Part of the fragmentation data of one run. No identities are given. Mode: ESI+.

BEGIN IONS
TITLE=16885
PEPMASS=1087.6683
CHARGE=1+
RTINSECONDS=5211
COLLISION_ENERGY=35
544.368 100
545.331 46
526.319 20
527.100 17
527.714 15
647.240 12
648.168 9
558.224 7
947.311 7
982.134 5
872.630 4
559.336 4
END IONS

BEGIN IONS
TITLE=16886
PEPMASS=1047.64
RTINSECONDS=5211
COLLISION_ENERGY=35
526.126 100
504.589 68
607.366 51
950.623 34
608.351 27
394.841 24
558.522 20
END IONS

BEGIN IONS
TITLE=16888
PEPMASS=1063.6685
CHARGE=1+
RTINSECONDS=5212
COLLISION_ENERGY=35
544.378 100
520.344 91
502.394 41
526.313 39
727.418 30
623.627 13
1027.093 9
558.720 9
703.253 7
326.754 4
735.871 4
END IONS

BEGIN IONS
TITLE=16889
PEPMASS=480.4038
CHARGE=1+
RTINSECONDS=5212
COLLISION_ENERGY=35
340.340 100
319.382 48
217.198 43
309.236 37
203.102 32
157.084 31
176.144 28
283.072 27
255.147 26
351.273 25
245.130 22
339.227 21
463.277 19
267.263 19
311.210 19
174.880 16
325.255 15
235.144 15
208.844 14
164.976 14
148.910 13
163.044 13
189.230 13
297.306 13
177.166 12
206.924 12
326.169 12
179.189 12
END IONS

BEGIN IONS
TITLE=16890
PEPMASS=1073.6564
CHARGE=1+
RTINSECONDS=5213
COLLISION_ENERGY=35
803.043 100
443.904 40
1029.451 25
412.569 22
END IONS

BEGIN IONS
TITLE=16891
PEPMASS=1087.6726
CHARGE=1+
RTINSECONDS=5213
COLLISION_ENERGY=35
544.331 100
545.542 66
526.402 23
647.461 15
1029.664 8
END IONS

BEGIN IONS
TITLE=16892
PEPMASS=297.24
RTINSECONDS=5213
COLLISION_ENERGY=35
279.156 100
239.189 9
211.221 4
139.035 4
225.217 3
END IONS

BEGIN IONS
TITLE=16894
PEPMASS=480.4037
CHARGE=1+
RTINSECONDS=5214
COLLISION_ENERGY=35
340.359 100
283.340 27
254.982 19
319.277 15
188.942 14
223.037 14
245.158 13
324.867 13
177.120 12
463.034 12
281.143 12
235.219 10
295.347 10
165.018 9
269.065 8
194.975 7
365.325 7
310.210 7
267.261 6
263.214 6
241.054 6
156.991 6
268.313 6
163.038 6
187.187 5
255.823 5
161.084 5
146.868 5
END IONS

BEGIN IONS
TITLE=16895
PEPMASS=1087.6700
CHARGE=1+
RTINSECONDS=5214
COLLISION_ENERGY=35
544.371 100
545.424 95
526.496 34
647.516 25
527.494 15
898.173 7
818.401 6
568.360 5
687.113 4
1027.524 3
558.898 3
END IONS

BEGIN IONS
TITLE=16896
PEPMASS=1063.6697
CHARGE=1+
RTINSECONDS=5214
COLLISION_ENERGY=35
544.382 100
520.266 59
502.567 24
526.404 21
727.404 16
534.388 13
623.420 12
958.401 8
1027.267 7
940.570 6
1002.261 4
621.311 4
624.269 3
END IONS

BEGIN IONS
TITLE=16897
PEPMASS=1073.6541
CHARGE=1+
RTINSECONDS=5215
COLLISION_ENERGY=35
776.436 100
1012.397 52
793.615 41
838.075 34
930.140 18
END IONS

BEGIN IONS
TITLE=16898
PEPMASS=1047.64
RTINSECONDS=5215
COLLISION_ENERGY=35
559.082 100
986.715 60
END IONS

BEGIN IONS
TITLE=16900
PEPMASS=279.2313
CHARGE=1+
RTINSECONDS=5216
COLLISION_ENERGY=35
261.278 100
243.220 70
209.180 30
223.143 29
137.023 26
195.127 17
179.115 16
191.096 15
164.967 15
205.153 14
151.100 13
123.033 13
177.029 13
163.054 12
219.191 9
161.156 9
237.225 9
173.057 8
187.180 8
181.043 8
109.069 7
147.057 6
95.024 6
167.079 5
233.270 5
215.261 5
201.008 4
169.052 4
END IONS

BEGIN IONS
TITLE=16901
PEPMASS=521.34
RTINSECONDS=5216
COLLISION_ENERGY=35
503.399 100
184.011 81
502.390 26
185.142 14
END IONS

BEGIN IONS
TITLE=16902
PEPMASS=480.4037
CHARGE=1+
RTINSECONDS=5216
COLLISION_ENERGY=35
340.380 100
301.326 41
320.365 37
339.335 35
156.889 28
463.497 23
189.121 20
264.042 18
203.146 17
148.991 17
319.193 16
225.057 13
166.069 13
146.914 12
199.201 12
369.741 12
324.988 11
309.382 11
395.162 11
176.005 11
138.946 11
176.956 11
168.793 10
281.149 10
255.135 10
269.156 10
365.193 10
234.774 8
END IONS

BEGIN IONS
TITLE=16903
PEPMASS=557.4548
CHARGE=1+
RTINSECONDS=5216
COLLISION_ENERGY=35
539.514 100
521.553 65
503.470 9
459.433 8
415.284 6
493.390 6
387.701 5
331.351 5
451.513 4
409.391 4
279.245 4
369.296 4
429.719 4
383.341 4
465.324 4
351.154 3
540.659 3
455.484 3
293.212 3
265.237 3
END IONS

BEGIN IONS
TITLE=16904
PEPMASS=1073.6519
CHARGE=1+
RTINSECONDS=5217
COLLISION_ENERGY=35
606.872 100
380.886 23
END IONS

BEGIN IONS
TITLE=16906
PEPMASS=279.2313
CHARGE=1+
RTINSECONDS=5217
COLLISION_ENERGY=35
261.157 100
243.171 73
209.152 35
223.111 25
136.864 23
195.029 20
165.089 17
177.116 17
122.980 16
183.042 16
163.079 15
151.076 14
173.125 14
187.173 13
179.086 12
191.168 12
205.152 11
161.119 11
201.153 10
147.057 9
219.207 7
197.055 7
167.021 7
95.012 7
237.060 6
181.120 5
108.939 5
93.110 5
END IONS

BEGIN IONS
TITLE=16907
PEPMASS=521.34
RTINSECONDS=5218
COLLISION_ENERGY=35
503.427 100
184.066 87
502.435 60
185.056 20
END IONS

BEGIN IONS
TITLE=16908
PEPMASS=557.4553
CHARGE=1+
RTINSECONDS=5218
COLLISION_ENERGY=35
539.469 100
521.481 93
387.309 16
474.763 14
503.716 13
333.312 11
475.537 10
265.226 9
411.476 9
391.361 7
473.413 6
395.257 5
329.342 5
247.234 5
383.328 5
299.119 5
309.056 4
307.319 4
403.274 3
377.113 3
353.231 3
345.418 3
401.494 3
END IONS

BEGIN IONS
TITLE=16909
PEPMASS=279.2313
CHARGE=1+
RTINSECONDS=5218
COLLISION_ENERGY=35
262.196 100
263.235 49
244.294 40
124.029 15
224.162 14
137.960 12
210.015 11
121.024 10
164.104 10
192.242 9
178.079 9
137.015 9
206.237 8
188.195 7
182.174 7
148.178 7
164.983 7
234.206 6
220.076 6
161.162 6
209.126 5
198.145 5
96.070 5
109.029 5
177.197 5
202.035 5
174.196 5
146.858 4
END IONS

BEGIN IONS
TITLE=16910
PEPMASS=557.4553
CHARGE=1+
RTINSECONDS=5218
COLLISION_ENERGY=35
539.501 100
521.557 78
540.447 53
522.585 49
503.475 23
415.487 10
504.508 10
451.391 9
373.112 8
423.427 7
370.307 7
297.234 7
397.470 7
279.226 6
369.218 6
362.990 5
405.414 5
419.464 5
186.974 5
488.540 5
282.942 5
473.280 5
437.483 5
427.495 5
291.215 5
487.504 5
379.438 5
499.266 5
END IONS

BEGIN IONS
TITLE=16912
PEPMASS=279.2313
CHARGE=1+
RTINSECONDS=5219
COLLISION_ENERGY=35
261.269 100
243.213 57
223.061 25
209.057 22
136.982 21
195.059 21
151.098 19
164.972 14
123.066 13
173.102 12
187.222 11
177.144 11
179.127 10
205.183 9
181.057 9
191.004 8
163.082 8
95.000 8
108.947 7
183.029 7
233.067 6
80.910 6
219.099 5
159.118 5
201.188 5
237.125 5
167.060 5
147.054 5
END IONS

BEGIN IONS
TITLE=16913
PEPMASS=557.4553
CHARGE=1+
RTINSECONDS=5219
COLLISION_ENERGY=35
539.499 100
521.578 55
503.551 14
401.446 8
373.336 5
501.574 4
433.423 3
411.247 3
END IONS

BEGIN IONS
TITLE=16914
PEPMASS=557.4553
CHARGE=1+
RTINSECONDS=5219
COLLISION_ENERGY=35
539.495 100
521.495 74
540.463 49
522.505 43
503.560 13
487.553 11
401.388 10
409.395 9
504.546 8
415.669 8
317.166 7
488.541 7
365.160 7
387.389 7
331.404 7
369.335 6
407.294 6
349.333 6
473.660 6
501.461 5
299.279 5
445.442 4
452.485 4
243.098 4
459.512 4
395.239 4
198.921 4
423.426 4
END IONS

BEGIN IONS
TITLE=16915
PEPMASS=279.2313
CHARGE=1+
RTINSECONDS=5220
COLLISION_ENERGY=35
262.271 100
244.187 78
245.310 48
263.265 38
196.129 35
166.030 33
138.092 26
210.212 20
209.107 19
224.079 15
238.081 14
248.962 13
162.191 13
123.073 12
164.182 12
174.036 11
206.235 10
178.171 9
179.196 9
180.162 8
188.103 7
174.805 7
234.197 7
164.963 7
151.935 7
181.151 7
154.032 5
220.184 5
END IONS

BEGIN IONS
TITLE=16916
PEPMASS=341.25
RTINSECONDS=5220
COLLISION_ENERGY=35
323.377 100
169.113 5
187.045 4
259.046 4
END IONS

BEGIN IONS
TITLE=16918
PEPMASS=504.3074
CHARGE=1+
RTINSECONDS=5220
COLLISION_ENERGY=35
486.283 100
363.376 51
443.217 9
END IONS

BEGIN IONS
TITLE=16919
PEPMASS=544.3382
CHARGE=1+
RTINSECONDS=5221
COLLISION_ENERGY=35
527.363 100
528.415 70
184.060 11
END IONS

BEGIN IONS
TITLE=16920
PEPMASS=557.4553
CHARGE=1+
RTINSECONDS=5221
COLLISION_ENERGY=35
539.484 100
521.495 87
540.490 51
522.597 37
503.553 16
487.512 11
401.476 9
451.341 9
415.352 9
423.492 8
397.473 7
383.440 7
437.462 7
473.513 6
279.257 6
459.536 6
409.398 6
395.370 5
373.401 5
419.501 4
265.303 4
488.589 4
447.455 4
421.130 4
369.392 4
416.379 4
317.128 4
501.612 4
END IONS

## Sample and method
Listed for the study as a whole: food metagenome, blank sample
Mass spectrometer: LTQ-FT (Thermo Fisher Scientific)
Sample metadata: food: Pork hum; organism: food metagenome
Data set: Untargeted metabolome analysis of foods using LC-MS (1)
